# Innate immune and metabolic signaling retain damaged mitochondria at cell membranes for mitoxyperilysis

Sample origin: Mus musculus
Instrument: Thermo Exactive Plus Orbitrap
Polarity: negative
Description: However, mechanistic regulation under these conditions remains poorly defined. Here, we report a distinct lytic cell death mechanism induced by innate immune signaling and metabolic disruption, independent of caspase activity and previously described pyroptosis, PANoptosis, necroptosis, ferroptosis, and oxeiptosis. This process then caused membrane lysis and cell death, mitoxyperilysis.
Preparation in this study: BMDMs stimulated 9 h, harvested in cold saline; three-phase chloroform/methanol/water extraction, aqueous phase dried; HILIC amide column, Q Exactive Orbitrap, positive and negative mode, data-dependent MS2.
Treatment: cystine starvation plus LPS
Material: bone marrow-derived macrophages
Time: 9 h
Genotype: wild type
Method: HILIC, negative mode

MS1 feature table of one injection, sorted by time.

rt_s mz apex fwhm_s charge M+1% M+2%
1158 403.0004 4.2e4 29 - - -
1158 366.9651 4.0e4 29 - - -
1161 570.1860 3.1e5 14 2 35 -
1161 631.9482 1.0e5 19 - - -
1161 448.0042 9.3e4 31 - - -
1161 342.9788 8.9e4 31 - - -
1161 140.9928 7.6e4 38 - - -
1161 128.0046 3.7e4 12 - - -
1161 98.9738 3.0e4 17 - - -
1163 654.0135 8.1e5 21 1 19 -
1163 818.0212 4.1e5 24 1 19 -
1163 234.9756 3.5e5 54 - - -
1163 287.1470 3.2e5 12 - - -
1163 340.0155 3.0e5 36 - - -
1163 422.0185 1.9e5 26 - - -
1163 283.9610 1.9e5 52 - - -
1163 236.9711 1.7e5 14 - - -
1163 160.9621 1.7e5 41 - - -
1163 480.9846 1.5e5 12 - - -
1163 250.0460 1.1e5 12 - - -
1163 338.9372 9.0e4 60 - - -
1163 146.0247 8.5e4 29 - - -
1163 161.0457 8.3e4 14 - - -
1163 283.2640 8.1e4 130 - - -
1163 668.0286 7.3e4 24 - - -
1163 280.1035 3.4e4 21 - - -
1165 246.1456 4.7e5 12 - - -
1165 328.1489 4.2e5 12 - - -
1165 410.1520 2.0e5 12 - - -
1165 258.9129 1.9e5 58 - - -
1165 467.9406 1.4e5 31 - - -
1165 549.9426 1.3e5 31 - - -
1165 386.0210 1.3e5 17 - - -
1165 492.1547 1.2e5 10 - - -
1165 547.9638 1.1e5 38 - - -
1165 713.9525 1.1e5 17 - - -
1165 674.9919 1.0e5 10 - - -
1165 140.9737 1.0e5 26 - - -
1165 140.9940 8.4e4 33 - - -
1165 422.9372 7.9e4 10 - - -
1165 140.9830 7.8e4 21 - - -
1165 574.1585 7.5e4 10 - - -
1165 284.9617 7.4e4 31 - - -
1165 141.0379 6.7e4 33 - - -
1165 354.0314 5.9e4 14 - - -
1165 140.9872 5.8e4 26 - - -
1165 136.9671 5.3e4 43 - - -
1165 393.9869 3.6e4 24 - - -
1165 381.0093 3.2e4 9 - - -
1165 258.0471 2.9e4 26 - - -
1168 243.9966 6.9e5 41 - - -
1168 236.0304 3.6e5 41 - - -
1168 242.9649 2.6e5 43 - - -
1168 383.9584 2.3e5 36 - - -
1168 465.9614 1.8e5 33 - - -
1168 318.0335 1.5e5 38 - - -
1168 340.9162 1.4e5 50 - - -
1168 428.0588 1.2e5 48 - - -
1168 363.9557 1.2e5 29 - - -
1168 141.0359 1.2e5 17 - - -
1168 385.0158 1.1e5 31 - - -
1168 629.9686 1.1e5 12 - - -
1168 340.9341 9.6e4 21 - - -
1168 141.0648 7.8e4 14 - - -
1168 502.9429 7.7e4 14 - - -
1168 592.9861 7.7e4 17 - - -
1168 584.9473 7.6e4 12 - - -
1168 395.9847 6.0e4 24 - - -
1168 261.9789 5.6e4 48 - - -
1168 141.0536 4.6e4 33 - - -
1170 154.0275 5.0e5 43 - - -
1170 301.9553 2.4e5 48 - - -
1170 385.9375 1.7e5 29 - - -
1170 140.9730 1.4e5 24 - - -
1170 263.0122 1.3e5 62 - - -
1170 428.9797 1.2e5 24 - - -
1170 215.0098 1.1e5 222 - - -
1170 504.9220 9.5e4 41 - - -
1170 510.9824 8.7e4 24 - - -
1170 260.8922 5.1e4 14 - - -
1173 141.0406 7.8e4 24 - - -
1173 216.9284 6.6e4 22 - - -
1173 352.0060 6.6e4 63 - - -
1173 320.9134 6.3e4 17 - - -
1173 342.9133 5.0e4 31 - - -
1173 256.2359 4.9e4 21 - - -
1175 345.0169 8.7e5 12 - - -
1175 333.5304 7.2e5 12 - - -
1175 327.5524 6.8e5 10 - - -
1175 759.0976 6.4e5 10 - - -
1175 368.0521 6.2e5 10 - - -
1175 355.0103 5.1e5 12 - - -
1175 326.0426 5.0e5 10 - - -
1175 317.0575 3.6e5 10 - - -
1175 304.0606 3.5e5 12 - - -
1175 335.0243 3.0e5 12 - - -
1175 328.0483 2.6e5 12 - - -
1175 272.0887 2.5e5 10 - - -
1175 841.1011 2.3e5 10 - - -
1175 711.0308 1.8e5 14 - - -
1175 128.0353 1.8e5 12 - - -
1175 266.0879 1.7e5 19 - - -
1175 345.5190 1.5e5 12 - - -
1175 328.0586 1.4e5 12 - - -
1175 285.1315 1.3e5 12 - - -
1175 853.0564 9.3e4 12 - - -
1175 355.5122 9.2e4 10 - - -
1175 149.9446 9.1e4 39 - - -
1175 348.0914 8.7e4 17 - - -
1175 396.0122 7.0e4 12 - - -
1175 303.9345 6.4e4 29 - - -
1177 689.0490 6.6e5 12 1 20 54
1177 667.0654 4.4e5 10 - - -
1177 259.9703 2.1e5 56 - - -
1177 356.0082 2.0e5 12 - - -
1177 669.0606 2.0e5 12 - - -
1177 346.0151 1.9e5 10 - - -
1177 361.9962 1.8e5 10 - - -
1177 771.0530 1.3e5 10 - - -
1177 713.0254 1.1e5 10 - - -
1177 259.1410 9.4e4 12 - - -
1177 733.0124 8.9e4 14 - - -
1177 773.0483 8.4e4 10 - - -
1177 363.9916 8.2e4 12 - - -
1177 346.9766 6.4e4 29 - - -
1177 492.0101 4.6e4 24 - - -
1177 424.9161 4.0e4 22 - - -
1180 260.1361 7.0e5 14 1 12 -
1180 485.6672 6.3e5 10 - - -
1180 197.9704 3.2e5 65 - - -
1180 342.1395 2.4e5 14 - - -
1180 426.1613 1.4e5 10 - - -
1180 341.9737 1.3e5 46 - - -
1180 447.1544 1.1e5 10 - - -
1180 424.1427 9.8e4 12 - - -
1180 406.9978 7.6e4 26 - - -
1180 130.0873 7.1e4 24 - - -
1180 99.0451 5.7e4 29 - - -
1180 319.0387 5.2e4 22 - - -
1180 233.0277 4.4e4 26 - - -
1182 846.7965 2.9e5 12 2 72 -
1182 303.0127 1.8e5 38 - - -
1182 141.0613 1.3e5 24 - - -
1182 757.3633 1.0e5 12 - - -
1182 199.9675 9.5e4 63 - - -
1182 103.9567 8.0e4 65 - - -
1182 267.0904 7.1e4 36 - - -
1182 224.0189 7.0e4 24 - - -
1182 385.9557 6.9e4 14 - - -
1182 410.9871 6.5e4 17 - - -
1182 93.0345 5.2e4 10 - - -
1182 141.0642 4.5e4 34 - - -
1182 311.9842 4.2e4 24 - - -
1185 756.9610 2.5e5 10 - - -
1185 756.7626 1.9e5 10 - - -
1185 390.0007 5.4e4 10 - - -
1185 207.9994 4.5e4 22 - - -
1185 320.9971 4.1e4 26 - - -
1187 274.1518 7.1e5 12 - - -
1187 646.2213 4.1e5 17 - - -
1187 356.1550 2.6e5 12 - - -
1187 783.2480 2.6e5 17 1 30 -
1187 140.9997 1.8e5 58 - - -
1187 586.1987 1.7e5 17 - - -
1187 829.2736 1.5e5 10 - - -
1187 630.7990 1.4e5 10 - - -
1187 668.2035 1.4e5 10 - - -
1187 628.2107 1.2e5 12 - - -
1187 729.2590 6.4e4 15 - - -
1187 420.9400 6.3e4 67 - - -
1187 141.0410 6.2e4 27 - - -
1187 145.0506 5.7e4 56 - - -
1187 728.2251 5.6e4 14 - - -
1187 179.9761 5.1e4 10 - - -
1187 260.9101 4.8e4 55 - - -
1187 381.0092 4.3e4 46 - - -
1187 403.0003 4.1e4 22 - - -
1187 348.9661 3.2e4 14 - - -
1189 447.0624 5.3e5 12 1 10 -
1189 502.9817 3.2e5 15 - - -
1189 99.0064 2.5e5 70 - - -
1189 524.9638 2.0e5 15 - - -
1189 181.0094 1.5e5 74 - - -
1189 201.0201 8.4e4 24 - - -
1189 200.9452 7.0e4 22 - - -
1189 606.9670 6.7e4 17 - - -
1189 196.4806 5.6e4 10 - - -
1189 240.9942 5.4e4 15 - - -
1189 463.9987 5.1e4 34 - - -
1189 281.9523 4.9e4 31 - - -
1189 205.1596 4.0e4 32 - - -
1189 369.0219 3.8e4 32 - - -
1192 480.9999 7.9e5 17 - - -
1192 482.9954 3.6e5 17 - - -
1192 396.1363 2.7e5 15 1 15 -
1192 301.1627 2.2e5 12 - - -
1192 478.1392 1.8e5 15 - - -
1192 504.9770 1.3e5 15 - - -
1192 526.9592 9.1e4 10 - - -
1192 279.9734 7.8e4 46 - - -
1192 560.1429 7.5e4 15 - - -
1192 484.9923 5.5e4 15 - - -
1192 144.0246 5.0e4 32 - - -
1192 688.9728 4.7e4 10 - - -
1192 642.1470 4.7e4 15 - - -
1194 314.1332 8.6e5 17 1 12 -
1194 434.1778 2.5e5 10 - - -
1194 244.1413 2.3e5 15 - - -
1194 806.3815 1.9e5 12 - - -
1194 326.1444 1.1e5 12 - - -
1194 239.9964 9.1e4 17 - - -
1194 290.0886 5.3e4 15 - - -
1194 140.9840 4.9e4 60 - - -
1197 302.1468 4.1e5 12 - - -
1197 324.1288 1.7e5 10 - - -
1197 149.0609 7.1e4 36 - - -
1197 198.9179 5.3e4 46 - - -
1197 256.9341 3.1e4 17 - - -
1199 486.6933 2.4e5 10 2 45 -
1199 651.2132 2.2e5 10 - - -
1199 516.7035 1.6e5 10 - - -
1199 204.9882 1.2e5 20 - - -
1199 592.0742 1.2e5 19 - - -
1199 584.1689 8.2e4 12 - - -
1199 644.1914 6.0e4 10 - - -
1199 405.0808 4.5e4 22 - - -
1199 121.0139 3.9e4 34 - - -
1199 354.0312 3.8e4 15 - - -
1201 428.0679 4.1e5 19 - - -
1201 562.1869 2.4e5 12 1 23 -
1201 179.0381 2.4e5 46 - - -
1201 510.0706 2.2e5 19 - - -
1201 346.0648 2.1e5 24 - - -
1201 296.1226 1.5e5 15 - - -
1201 406.0859 1.4e5 22 - - -
1201 286.9912 1.0e5 22 - - -
1201 122.9853 9.6e4 54 - - -
1201 141.0620 8.0e4 12 - - -
1201 502.1649 6.6e4 12 - - -
1201 404.0236 4.4e4 22 - - -
1201 158.9105 4.1e4 15 - - -
1201 434.0091 3.7e4 22 - - -
1201 105.9549 3.5e4 109 - - -
1204 590.1825 5.1e5 10 - - -
1204 540.1745 4.1e5 10 2 51 -
1204 599.7046 3.2e5 12 2 74 -
1204 519.1689 3.0e5 10 2 36 -
1204 265.0745 2.9e5 65 1 14 -
1204 437.1628 2.8e5 10 - - -
1204 324.0828 2.0e5 24 - - -
1204 590.6843 1.7e5 10 - - -
1204 398.1304 1.3e5 10 - - -
1204 835.2864 1.1e5 10 - - -
1204 161.0456 9.9e4 15 - - -
1204 113.0245 9.8e4 19 - - -
1204 414.2105 8.1e4 15 - - -
1204 398.9818 6.7e4 27 - - -
1204 378.1258 6.3e4 15 - - -
1204 215.0514 5.8e4 39 - - -
1204 197.0932 5.7e4 20 - - -
1204 154.0509 5.5e4 22 - - -
1204 144.0665 5.0e4 22 - - -
1204 60.0179 5.0e4 27 - - -
1204 368.9946 4.6e4 12 - - -
1204 282.1072 4.2e4 15 - - -
1204 618.1960 4.0e4 7 - - -
1204 182.0589 3.5e4 39 - - -
1204 98.9738 2.9e4 99 - - -
1206 629.7162 2.1e5 10 2 69 -
1206 236.0651 1.9e5 32 - - -
1206 154.9283 1.5e5 118 - - -
1206 221.0306 1.4e5 22 - - -
1206 617.6944 1.1e5 10 - - -
1206 171.0276 9.6e4 67 - - -
1206 100.0404 4.4e4 15 - - -
1206 156.9908 4.4e4 82 - - -
1206 166.0509 4.2e4 27 - - -
1206 136.9671 3.9e4 44 - - -
1206 318.9742 3.8e4 44 - - -
1206 258.0469 3.7e4 17 - - -
1209 143.9912 2.9e5 41 - - -
1209 134.8662 2.6e5 15 - - -
1209 316.9787 8.6e4 46 - - -
1209 676.8430 6.6e4 12 - - -
1209 331.1153 6.5e4 10 - - -
1209 301.0514 5.3e4 56 - - -
1209 120.0166 4.5e4 32 - - -
1209 241.0303 3.5e4 104 - - -
1211 328.1488 2.9e5 10 - - -
1211 357.1891 1.6e5 12 - - -
1211 288.1310 1.0e5 15 - - -
1211 803.2783 1.0e5 10 - - -
1211 156.9253 4.9e4 52 - - -
1211 803.7824 4.7e4 15 - - -
1211 233.0275 3.6e4 40 - - -
1214 782.2640 7.8e5 10 1 30 25
1214 125.8993 3.8e5 34 - - -
1214 458.6621 2.3e5 10 - - -
1214 202.1198 1.7e5 12 - - -
1214 650.7218 1.1e5 12 2 53 -
1214 118.0510 1.1e5 34 - - -
1214 769.5973 1.0e5 10 - - -
1214 212.0207 3.9e4 22 - - -
1214 701.2457 3.6e4 10 - - -
1214 225.0993 3.0e4 42 - - -
1216 92.9280 3.1e5 30 - - -
1216 458.2367 2.6e5 10 1 19 -
1216 94.9250 1.7e5 47 - - -
1216 301.1628 1.5e5 12 - - -
1216 559.7231 1.4e5 10 2 52 -
1216 119.9470 9.9e4 17 - - -
1216 121.9441 3.0e4 67 - - -
1219 230.1257 1.8e5 17 - - -
1219 462.2204 8.8e4 10 - - -
1219 250.9813 8.3e4 35 - - -
1219 298.1381 5.4e4 15 - - -
1219 252.9782 3.4e4 42 - - -
1219 135.0299 3.2e4 52 - - -
1221 479.6857 6.9e5 10 - - -
1221 432.2100 4.9e5 10 1 14 -
1221 509.6959 3.0e5 10 - - -
1221 566.6946 3.0e5 12 2 45 -
1221 260.1250 2.8e5 20 1 9 -
1221 487.6647 2.6e5 10 - - -
1221 203.1038 2.4e5 15 - - -
1221 836.9572 2.3e5 15 3 95 -
1221 296.1226 1.5e5 22 - - -
1221 323.0777 9.4e4 47 - - -
1221 191.0674 4.0e4 55 - - -
1221 281.0305 3.9e4 69 - - -
1221 347.0591 3.5e4 87 - - -
1221 217.1193 3.0e4 54 - - -
1224 530.1721 7.2e5 12 1 22 -
1224 557.1785 2.7e5 12 2 52 -
1224 237.0913 2.3e5 102 - - -
1224 237.9886 5.7e4 74 - - -
1224 548.1717 5.4e4 10 - - -
1224 239.0163 4.8e4 75 - - -
1224 220.0324 3.3e4 45 - - -
1224 527.1662 3.2e4 10 - - -
1226 299.0059 1.7e5 15 - - -
1226 607.7019 1.6e5 12 2 49 -
1226 196.9943 1.6e5 30 - - -
1226 192.9585 8.0e4 12 - - -
1226 625.6914 4.8e4 10 - - -
1226 260.1612 4.0e4 12 - - -
1226 220.9958 3.9e4 15 - - -
1226 233.0777 3.7e4 97 - - -
1229 531.6906 6.8e5 10 2 40 -
1229 706.2435 1.6e5 17 1 29 -
1229 766.2661 1.5e5 12 1 37 -
1229 503.1612 1.5e5 15 1 24 -
1229 587.1831 1.4e5 15 1 27 -
1229 293.1756 1.0e5 104 - - -
1229 546.6961 1.0e5 7 - - -
1229 218.0353 8.7e4 45 - - -
1229 487.1728 8.1e4 10 - - -
1229 856.5021 7.7e4 17 2 108 -
1229 687.1992 7.7e4 15 - - -
1229 545.1707 7.7e4 12 - - -
1229 383.1194 6.1e4 15 - - -
1229 253.9520 3.9e4 57 - - -
1229 307.0800 3.7e4 50 - - -
1229 788.2474 3.5e4 10 - - -
1229 847.2639 3.2e4 12 - - -
1229 791.7743 3.1e4 12 - - -
1231 243.0830 1.8e5 62 - - -
1231 560.6946 1.5e5 10 1 50 -
1231 217.9890 9.7e4 92 - - -
1231 534.0765 6.1e4 12 - - -
1231 769.2403 4.8e4 15 - - -
1231 145.0618 3.2e4 79 - - -
1234 498.6808 8.3e5 10 2 42 -
1234 61.9878 4.4e5 119 - - -
1234 270.0028 4.4e5 136 1 8 33
1234 656.3277 3.9e5 10 3 89 -
1234 208.9346 1.7e5 72 - - -
1234 146.0459 8.1e4 94 - - -
1234 854.6327 7.0e4 25 3 111 -
1234 842.2898 5.5e4 10 - - -
1234 191.0826 3.5e4 75 - - -
1234 330.0604 3.1e4 27 - - -
1236 890.9736 3.1e5 10 3 137 -
1236 287.1472 2.3e5 12 1 10 -
1236 280.0354 9.3e4 52 - - -
1236 326.1445 9.1e4 15 - - -
1236 371.1047 6.0e4 92 - - -
1236 815.9672 5.6e4 10 - - -
1236 422.2142 5.6e4 10 - - -
1236 300.0674 2.9e4 77 - - -
1239 552.7138 4.0e5 10 2 48 -
1239 560.2026 1.1e5 15 2 65 -
1239 579.1920 5.7e4 17 - - -
1239 308.0986 5.1e4 97 - - -
1239 270.1569 4.3e4 37 - - -
1239 706.5743 3.7e4 15 - - -
1239 245.9582 3.5e4 104 - - -
1239 205.0828 3.2e4 57 - - -
1239 179.0561 3.0e4 17 - - -
1241 630.2085 8.6e5 10 2 52 -
